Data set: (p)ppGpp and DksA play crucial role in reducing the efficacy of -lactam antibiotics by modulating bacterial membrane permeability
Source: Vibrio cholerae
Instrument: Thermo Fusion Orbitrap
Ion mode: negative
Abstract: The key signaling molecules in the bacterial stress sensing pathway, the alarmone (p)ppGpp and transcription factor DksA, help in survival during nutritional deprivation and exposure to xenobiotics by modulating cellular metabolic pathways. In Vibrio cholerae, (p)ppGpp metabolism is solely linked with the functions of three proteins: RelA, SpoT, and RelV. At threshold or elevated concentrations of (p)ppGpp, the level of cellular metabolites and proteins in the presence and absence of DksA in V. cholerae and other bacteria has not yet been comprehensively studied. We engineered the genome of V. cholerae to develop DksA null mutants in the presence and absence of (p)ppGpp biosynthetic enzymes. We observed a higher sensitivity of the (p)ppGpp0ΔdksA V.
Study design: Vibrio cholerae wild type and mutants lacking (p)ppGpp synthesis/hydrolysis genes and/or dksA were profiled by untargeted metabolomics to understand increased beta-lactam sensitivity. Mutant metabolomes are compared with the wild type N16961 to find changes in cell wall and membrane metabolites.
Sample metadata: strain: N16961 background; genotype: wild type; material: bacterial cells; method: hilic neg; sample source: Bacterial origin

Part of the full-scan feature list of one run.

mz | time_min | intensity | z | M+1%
241.0831 | 1.56 | 3.4e4 | - | -
114.9339 | 1.56 | 2.5e4 | - | -
540.5178 | 1.56 | 2.5e4 | - | -
392.6527 | 1.56 | 2.5e4 | - | -
466.5853 | 1.56 | 2.4e4 | - | -
119.9468 | 1.56 | 2.3e4 | - | -
390.6556 | 1.56 | 2.2e4 | - | -
542.5154 | 1.56 | 2.2e4 | - | -
201.8021 | 1.56 | 2.1e4 | - | -
630.4246 | 1.56 | 2.1e4 | - | -
632.4218 | 1.56 | 2.0e4 | - | -
538.5212 | 1.56 | 1.9e4 | - | -
301.1043 | 1.56 | 1.8e4 | - | -
468.5826 | 1.56 | 1.7e4 | - | -
616.4481 | 1.56 | 1.7e4 | - | -
704.3575 | 1.56 | 1.7e4 | - | -
154.8686 | 1.56 | 1.6e4 | - | -
157.8625 | 1.56 | 1.6e4 | - | -
98.9667 | 1.56 | 1.6e4 | - | -
106.0409 | 1.56 | 1.6e4 | - | -
219.8455 | 1.56 | 1.6e4 | - | -
261.8925 | 1.56 | 1.6e4 | - | -
706.3545 | 1.56 | 1.6e4 | - | -
614.4509 | 1.56 | 1.5e4 | - | -
688.3835 | 1.56 | 1.4e4 | - | -
690.3807 | 1.56 | 1.4e4 | - | -
156.8658 | 1.56 | 1.3e4 | - | -
412.6215 | 1.56 | 1.3e4 | - | -
692.3778 | 1.56 | 1.3e4 | - | -
702.3598 | 1.56 | 1.0e4 | - | -
747.5188 | 1.56 | 8.4e3 | - | -
186.1136 | 1.56 | 8.0e3 | - | -
91.0300 | 1.56 | 7.4e3 | - | -
134.8660 | 1.56 | 7.1e3 | - | -
660.9578 | 1.56 | 5.8e3 | - | -
482.5595 | 1.59 | 5.2e4 | - | -
316.7230 | 1.59 | 5.1e4 | - | -
336.6916 | 1.59 | 5.1e4 | - | -
480.5622 | 1.59 | 4.7e4 | - | -
556.4920 | 1.59 | 4.0e4 | - | -
318.7202 | 1.59 | 3.9e4 | - | -
170.9968 | 1.59 | 3.9e4 | - | -
484.5568 | 1.59 | 3.6e4 | - | -
166.8349 | 1.59 | 3.5e4 | - | -
410.6241 | 1.59 | 3.3e4 | - | -
314.7259 | 1.59 | 3.1e4 | - | -
242.7903 | 1.59 | 2.8e4 | - | -
558.4893 | 1.59 | 2.8e4 | - | -
554.4948 | 1.59 | 2.7e4 | - | -
464.5880 | 1.59 | 2.4e4 | - | -
166.9837 | 1.59 | 2.3e4 | - | -
404.6324 | 1.59 | 2.2e4 | - | -
240.7932 | 1.59 | 2.1e4 | - | -
138.8899 | 1.59 | 2.0e4 | - | -
262.7589 | 1.59 | 1.8e4 | - | -
478.5650 | 1.59 | 1.8e4 | - | -
560.4865 | 1.59 | 1.7e4 | - | -
320.7174 | 1.59 | 1.7e4 | - | -
486.5541 | 1.59 | 1.6e4 | - | -
118.9268 | 1.59 | 1.5e4 | - | -
708.3518 | 1.59 | 1.5e4 | - | -
158.8467 | 1.59 | 1.5e4 | - | -
244.7875 | 1.59 | 1.4e4 | - | -
166.8605 | 1.59 | 1.4e4 | - | -
216.8538 | 1.59 | 1.4e4 | - | -
628.4277 | 1.59 | 1.3e4 | - | -
634.4194 | 1.59 | 1.2e4 | - | -
241.1195 | 1.59 | 1.1e4 | - | -
279.2331 | 1.59 | 9.1e3 | - | -
338.6890 | 1.59 | 8.8e3 | - | -
188.0564 | 1.59 | 7.4e3 | - | -
300.7490 | 1.59 | 7.3e3 | - | -
721.4933 | 1.59 | 7.3e3 | - | -
245.0603 | 1.59 | 7.2e3 | - | -
183.0299 | 1.59 | 7.0e3 | - | -
330.2038 | 1.59 | 6.8e3 | - | -
406.9496 | 1.59 | 6.5e3 | - | -
157.0142 | 1.59 | 6.0e3 | - | -
100.9334 | 1.62 | 4.0e4 | - | -
161.0091 | 1.62 | 3.3e4 | - | -
144.9233 | 1.62 | 3.0e4 | - | -
222.9681 | 1.62 | 3.0e4 | - | -
208.9346 | 1.62 | 3.0e4 | - | -
186.8285 | 1.62 | 2.6e4 | - | -
166.8366 | 1.62 | 2.2e4 | - | -
300.1931 | 1.62 | 2.1e4 | - | -
96.9219 | 1.62 | 1.9e4 | - | -
690.5090 | 1.62 | 1.8e4 | - | -
161.8422 | 1.62 | 1.5e4 | - | -
202.9605 | 1.62 | 1.5e4 | - | -
132.9234 | 1.62 | 1.4e4 | - | -
113.0242 | 1.62 | 1.4e4 | - | -
310.0816 | 1.62 | 1.4e4 | - | -
181.0506 | 1.62 | 1.3e4 | - | -
168.8575 | 1.62 | 1.3e4 | - | -
336.1698 | 1.62 | 1.2e4 | - | -
116.9207 | 1.62 | 1.1e4 | - | -
208.0615 | 1.62 | 1.0e4 | - | -
168.8319 | 1.62 | 1.0e4 | - | -
221.9706 | 1.62 | 1.0e4 | - | -
111.0086 | 1.62 | 9.6e3 | - | -
160.8436 | 1.62 | 9.4e3 | - | -
645.4504 | 1.62 | 8.6e3 | - | -
163.8393 | 1.62 | 7.3e3 | - | -
227.1039 | 1.62 | 5.3e3 | - | -
136.8928 | 1.65 | 2.8e4 | - | -
237.8350 | 1.65 | 1.1e4 | - | -
210.9316 | 1.65 | 9.5e3 | - | -
685.5297 | 1.65 | 8.3e3 | - | -
173.0041 | 1.65 | 6.4e3 | - | -
144.8696 | 1.68 | 2.8e4 | - | -
148.8637 | 1.68 | 8.1e3 | - | -
659.5141 | 1.68 | 7.8e3 | - | -
112.8969 | 1.71 | 4.3e4 | - | -
159.9391 | 1.71 | 1.4e4 | - | -
392.3303 | 1.71 | 1.4e4 | - | -
176.8433 | 1.71 | 5.5e3 | - | -
132.8862 | 1.71 | 5.4e3 | - | -
166.0509 | 1.74 | 4.3e4 | - | -
364.2990 | 1.74 | 1.9e4 | - | -
683.9761 | 1.74 | 9.2e3 | - | -
704.3068 | 1.74 | 7.8e3 | - | -
844.3170 | 1.77 | 2.1e4 | - | -
336.2678 | 1.77 | 1.6e4 | - | -
114.8940 | 1.77 | 8.1e3 | - | -
685.3075 | 1.77 | 6.9e3 | - | -
178.8429 | 1.77 | 5.1e3 | - | -
308.2364 | 1.80 | 3.0e4 | - | -
843.6517 | 1.80 | 2.1e4 | - | -
950.2439 | 1.80 | 1.5e4 | - | -
702.3096 | 1.80 | 1.4e4 | - | -
507.2985 | 1.80 | 9.5e3 | - | -
182.0226 | 1.80 | 9.4e3 | - | -
846.9796 | 1.83 | 1.7e4 | - | -
842.3198 | 1.83 | 1.4e4 | - | -
948.7464 | 1.83 | 1.3e4 | - | -
310.2335 | 1.83 | 1.1e4 | - | -
951.7422 | 1.83 | 1.1e4 | - | -
985.6594 | 1.83 | 1.0e4 | - | -
216.9055 | 1.86 | 2.2e4 | - | -
657.3349 | 1.86 | 1.6e4 | - | -
701.6439 | 1.86 | 1.6e4 | - | -
161.9051 | 1.86 | 1.6e4 | - | -
163.9021 | 1.86 | 1.5e4 | - | -
702.9752 | 1.86 | 1.5e4 | - | -
846.3144 | 1.86 | 1.4e4 | - | -
214.9085 | 1.86 | 1.4e4 | - | -
747.6708 | 1.86 | 1.1e4 | - | -
843.9855 | 1.86 | 9.8e3 | - | -
950.9894 | 1.86 | 9.5e3 | - | -
332.4786 | 1.86 | 8.7e3 | - | -
772.9801 | 1.86 | 6.6e3 | - | -
675.0028 | 1.88 | 1.5e4 | - | -
700.9775 | 1.88 | 1.4e4 | - | -
930.2630 | 1.88 | 1.4e4 | - | -
949.7445 | 1.88 | 1.4e4 | - | -
948.0078 | 1.88 | 1.3e4 | - | -
840.7439 | 1.88 | 1.3e4 | 2 | 99
731.0016 | 1.88 | 1.2e4 | 3 | 165
749.0018 | 1.88 | 9.6e3 | - | -
842.2402 | 1.91 | 1.7e4 | - | -
837.2577 | 1.91 | 1.6e4 | - | -
932.2601 | 1.91 | 1.5e4 | - | -
988.3220 | 1.91 | 1.3e4 | - | -
643.6613 | 1.91 | 1.2e4 | - | -
986.3251 | 1.91 | 1.1e4 | - | -
845.2348 | 1.91 | 1.1e4 | - | -
924.3490 | 1.91 | 1.0e4 | - | -
839.6717 | 1.91 | 1.0e4 | - | -
700.3126 | 1.91 | 1.0e4 | - | -
979.6812 | 1.91 | 9.5e3 | - | -
880.9847 | 1.91 | 6.3e3 | - | -
339.2001 | 1.94 | 5.2e4 | - | -
365.2466 | 1.94 | 4.2e4 | - | -
393.2780 | 1.94 | 3.4e4 | - | -
658.0009 | 1.94 | 2.2e4 | - | -
327.4859 | 1.94 | 1.9e4 | - | -
768.0013 | 1.94 | 1.9e4 | - | -
703.6411 | 1.94 | 1.4e4 | - | -
426.3231 | 1.94 | 1.3e4 | - | -
944.6789 | 1.94 | 1.3e4 | - | -
945.2605 | 1.94 | 1.2e4 | - | -
870.6793 | 1.94 | 1.2e4 | - | -
661.9946 | 1.94 | 1.1e4 | - | -
929.0086 | 1.94 | 9.2e3 | - | -
596.4962 | 1.94 | 8.9e3 | - | -
274.4827 | 1.94 | 8.5e3 | - | -
783.0062 | 1.97 | 3.2e4 | 1 | 32
356.9831 | 1.97 | 3.1e4 | - | -
978.0173 | 1.97 | 3.1e4 | - | -
658.6663 | 1.97 | 2.7e4 | - | -
835.5109 | 1.97 | 2.6e4 | - | -
461.9911 | 1.97 | 2.1e4 | 3 | 55
697.9960 | 1.97 | 2.1e4 | - | -
675.6683 | 1.97 | 1.9e4 | - | -
949.2457 | 1.97 | 1.7e4 | - | -
986.9906 | 1.97 | 1.7e4 | - | -
480.3099 | 1.97 | 1.5e4 | - | -
640.9988 | 1.97 | 1.5e4 | - | -
623.9964 | 1.97 | 1.4e4 | - | -
819.6737 | 1.97 | 1.3e4 | - | -
299.9857 | 1.97 | 1.3e4 | - | -
836.2602 | 1.97 | 1.3e4 | 2 | 119
800.6741 | 1.97 | 1.3e4 | - | -
946.2584 | 1.97 | 1.2e4 | - | -
501.6535 | 1.97 | 1.2e4 | - | -
984.0089 | 1.97 | 1.2e4 | - | -
781.6750 | 1.97 | 1.2e4 | - | -
110.9167 | 1.97 | 1.1e4 | - | -
606.9939 | 1.97 | 1.1e4 | - | -
146.9666 | 1.97 | 1.1e4 | - | -
656.6698 | 1.97 | 1.0e4 | - | -
218.9026 | 1.97 | 9.1e3 | - | -
409.9864 | 2.00 | 5.0e4 | 1 | 32
329.4829 | 2.00 | 5.0e4 | - | -
74.9400 | 2.00 | 4.7e4 | - | -
836.5086 | 2.00 | 4.7e4 | - | -
978.6831 | 2.00 | 4.2e4 | - | -
407.9893 | 2.00 | 3.9e4 | - | -
460.9926 | 2.00 | 3.8e4 | - | -
330.4815 | 2.00 | 3.8e4 | - | -
108.9196 | 2.00 | 3.7e4 | - | -
106.9226 | 2.00 | 3.7e4 | - | -
500.3222 | 2.00 | 3.6e4 | - | -
303.9798 | 2.00 | 3.6e4 | - | -
248.9795 | 2.00 | 3.6e4 | - | -
676.3340 | 2.00 | 3.5e4 | - | -
497.6596 | 2.00 | 3.4e4 | - | -
355.9846 | 2.00 | 3.3e4 | - | -
331.4800 | 2.00 | 3.3e4 | - | -
354.9860 | 2.00 | 3.2e4 | - | -
942.0157 | 2.00 | 3.2e4 | 2 | 84
96.9874 | 2.00 | 3.1e4 | - | -
692.6703 | 2.00 | 3.1e4 | 1 | 36
515.9929 | 2.00 | 3.0e4 | 1 | 51
730.0030 | 2.00 | 2.9e4 | - | -
840.6695 | 2.00 | 2.8e4 | 3 | 84
872.6767 | 2.00 | 2.6e4 | - | -
480.6573 | 2.00 | 2.6e4 | - | -
834.0125 | 2.00 | 2.5e4 | 2 | 51
834.6785 | 2.00 | 2.5e4 | 3 | 105
250.9766 | 2.00 | 2.5e4 | - | -
765.3387 | 2.00 | 2.4e4 | - | -
383.4848 | 2.00 | 2.3e4 | - | -
489.4912 | 2.00 | 2.3e4 | - | -
220.9379 | 2.00 | 2.2e4 | - | -
874.6739 | 2.00 | 2.2e4 | - | -
732.0007 | 2.00 | 2.2e4 | - | -
437.4865 | 2.00 | 2.2e4 | - | -
436.4880 | 2.00 | 2.1e4 | - | -
767.3359 | 2.00 | 2.1e4 | - | -
199.9702 | 2.00 | 2.1e4 | - | -
891.5089 | 2.00 | 2.1e4 | 2 | 54
435.4896 | 2.00 | 2.0e4 | - | -
678.9969 | 2.00 | 2.0e4 | - | -
91.9665 | 2.00 | 2.0e4 | - | -
844.9834 | 2.00 | 2.0e4 | - | -
408.9877 | 2.00 | 1.9e4 | 3 | 55
302.9814 | 2.00 | 1.9e4 | - | -
842.0019 | 2.00 | 1.9e4 | - | -
927.0112 | 2.00 | 1.9e4 | - | -
875.3389 | 2.00 | 1.8e4 | - | -
246.9824 | 2.00 | 1.8e4 | - | -
490.4898 | 2.00 | 1.8e4 | - | -
305.9769 | 2.00 | 1.7e4 | - | -
803.3370 | 2.00 | 1.7e4 | - | -
925.6801 | 2.00 | 1.7e4 | - | -
427.6541 | 2.00 | 1.6e4 | - | -
977.3521 | 2.00 | 1.6e4 | - | -
382.4862 | 2.00 | 1.6e4 | - | -
463.6552 | 2.00 | 1.6e4 | - | -
445.9877 | 2.00 | 1.6e4 | - | -
876.0058 | 2.00 | 1.6e4 | - | -
358.9801 | 2.00 | 1.6e4 | - | -
838.3402 | 2.00 | 1.5e4 | - | -
488.4928 | 2.00 | 1.5e4 | - | -
768.6668 | 2.00 | 1.5e4 | - | -
890.0113 | 2.00 | 1.5e4 | 2 | 113
357.9816 | 2.00 | 1.5e4 | - | -
445.3218 | 2.00 | 1.5e4 | - | -
786.3345 | 2.00 | 1.5e4 | - | -
553.9909 | 2.00 | 1.4e4 | - | -
428.3197 | 2.00 | 1.4e4 | - | -
479.3260 | 2.00 | 1.4e4 | - | -
466.9837 | 2.00 | 1.4e4 | - | -
642.3298 | 2.00 | 1.4e4 | - | -
804.0022 | 2.00 | 1.3e4 | - | -
384.4833 | 2.00 | 1.3e4 | - | -
987.6560 | 2.00 | 1.3e4 | - | -
820.3395 | 2.00 | 1.3e4 | - | -
604.9968 | 2.00 | 1.3e4 | - | -
698.6618 | 2.00 | 1.3e4 | - | -
976.6854 | 2.00 | 1.3e4 | - | -
821.0048 | 2.00 | 1.3e4 | - | -
950.7431 | 2.00 | 1.3e4 | - | -
642.9953 | 2.00 | 1.2e4 | - | -
276.4797 | 2.00 | 1.2e4 | - | -
513.9957 | 2.00 | 1.2e4 | - | -
800.0083 | 2.00 | 1.2e4 | - | -
587.9953 | 2.00 | 1.2e4 | - | -
438.4851 | 2.00 | 1.2e4 | - | -
275.4812 | 2.00 | 1.1e4 | - | -
461.6587 | 2.00 | 1.1e4 | - | -
519.9870 | 2.00 | 1.1e4 | - | -
381.4876 | 2.00 | 1.1e4 | - | -
464.3210 | 2.00 | 1.0e4 | - | -
570.9936 | 2.00 | 1.0e4 | - | -
875.7617 | 2.00 | 9.2e3 | 2 | 109
568.9966 | 2.00 | 9.0e3 | - | -
818.3422 | 2.00 | 8.5e3 | - | -
623.3302 | 2.00 | 8.2e3 | - | -
304.9783 | 2.00 | 7.9e3 | - | -
929.6729 | 2.00 | 7.9e3 | - | -
413.9805 | 2.00 | 7.8e3 | - | -
979.3490 | 2.03 | 4.6e4 | - | -
980.6799 | 2.03 | 4.4e4 | - | -
980.0144 | 2.03 | 4.4e4 | 1 | 34
328.4844 | 2.03 | 4.2e4 | - | -
498.9908 | 2.03 | 4.1e4 | - | -
499.6565 | 2.03 | 4.1e4 | - | -
498.3252 | 2.03 | 3.8e4 | - | -
82.9717 | 2.03 | 3.7e4 | - | -
127.9433 | 2.03 | 3.5e4 | - | -
766.6698 | 2.03 | 3.2e4 | - | -
659.3323 | 2.03 | 3.1e4 | - | -
783.6723 | 2.03 | 2.9e4 | - | -
676.9996 | 2.03 | 2.7e4 | - | -
874.0078 | 2.03 | 2.6e4 | - | -
481.3231 | 2.03 | 2.6e4 | - | -
801.3399 | 2.03 | 2.5e4 | - | -
837.7573 | 2.03 | 2.5e4 | 2 | 81
766.0039 | 2.03 | 2.4e4 | - | -
782.3404 | 2.03 | 2.4e4 | - | -
677.6654 | 2.03 | 2.4e4 | - | -
873.3421 | 2.03 | 2.4e4 | - | -
660.6634 | 2.03 | 2.3e4 | - | -
641.6643 | 2.03 | 2.3e4 | - | -
551.3284 | 2.03 | 2.2e4 | - | -
802.0054 | 2.03 | 2.2e4 | - | -
872.0107 | 2.03 | 2.1e4 | - | -
842.9860 | 2.03 | 2.0e4 | - | -
730.6687 | 2.03 | 2.0e4 | - | -
785.6687 | 2.03 | 2.0e4 | - | -
552.6600 | 2.03 | 1.9e4 | - | -
551.9940 | 2.03 | 1.9e4 | - | -
661.3289 | 2.03 | 1.9e4 | - | -
640.3324 | 2.03 | 1.9e4 | - | -
500.9877 | 2.03 | 1.9e4 | - | -
516.6586 | 2.03 | 1.9e4 | 3 | 83
802.6713 | 2.03 | 1.8e4 | - | -
482.6545 | 2.03 | 1.8e4 | - | -
553.3255 | 2.03 | 1.8e4 | - | -
692.0051 | 2.03 | 1.8e4 | - | -
479.9917 | 2.03 | 1.8e4 | - | -
729.3374 | 2.03 | 1.8e4 | - | -
927.6761 | 2.03 | 1.8e4 | - | -
944.2625 | 2.03 | 1.7e4 | 2 | 104
444.6560 | 2.03 | 1.6e4 | - | -
930.7626 | 2.03 | 1.5e4 | 2 | 84
787.0006 | 2.03 | 1.5e4 | - | -
588.6608 | 2.03 | 1.5e4 | - | -
732.6656 | 2.03 | 1.5e4 | - | -
929.7646 | 2.03 | 1.4e4 | - | -
871.3454 | 2.03 | 1.4e4 | - | -
842.7396 | 2.03 | 1.4e4 | 2 | 140
515.3273 | 2.03 | 1.4e4 | - | -
925.0147 | 2.03 | 1.4e4 | - | -
841.7409 | 2.03 | 1.4e4 | - | -
764.0067 | 2.03 | 1.3e4 | - | -
679.6627 | 2.03 | 1.2e4 | - | -
300.9842 | 2.03 | 1.1e4 | - | -
943.3479 | 2.03 | 1.1e4 | - | -
932.7602 | 2.03 | 1.1e4 | 2 | 94
587.3296 | 2.03 | 1.0e4 | - | -
518.6558 | 2.03 | 9.8e3 | - | -
586.6636 | 2.03 | 9.5e3 | - | -
918.5104 | 2.03 | 9.4e3 | - | -
942.6820 | 2.03 | 8.2e3 | - | -
870.0137 | 2.03 | 7.8e3 | - | -
945.5108 | 2.06 | 4.5e4 | 2 | 127
693.3360 | 2.06 | 4.3e4 | 1 | 21
839.5041 | 2.06 | 3.8e4 | 1 | 55
981.3459 | 2.06 | 3.7e4 | 1 | 30
218.9409 | 2.06 | 3.2e4 | - | -
659.9976 | 2.06 | 3.1e4 | - | -
784.3376 | 2.06 | 3.0e4 | - | -
785.0033 | 2.06 | 2.6e4 | - | -
678.3312 | 2.06 | 2.3e4 | - | -
481.9887 | 2.06 | 2.0e4 | - | -
764.6726 | 2.06 | 1.6e4 | - | -
605.6634 | 2.06 | 1.5e4 | - | -
443.9905 | 2.06 | 1.4e4 | - | -
945.7601 | 2.06 | 1.4e4 | - | -
844.7369 | 2.06 | 1.4e4 | - | -
491.4882 | 2.06 | 1.3e4 | - | -
639.6664 | 2.06 | 1.2e4 | - | -
606.3285 | 2.06 | 1.2e4 | - | -
554.6571 | 2.06 | 1.1e4 | - | -
747.0048 | 2.06 | 9.9e3 | - | -
674.3371 | 2.06 | 8.9e3 | - | -
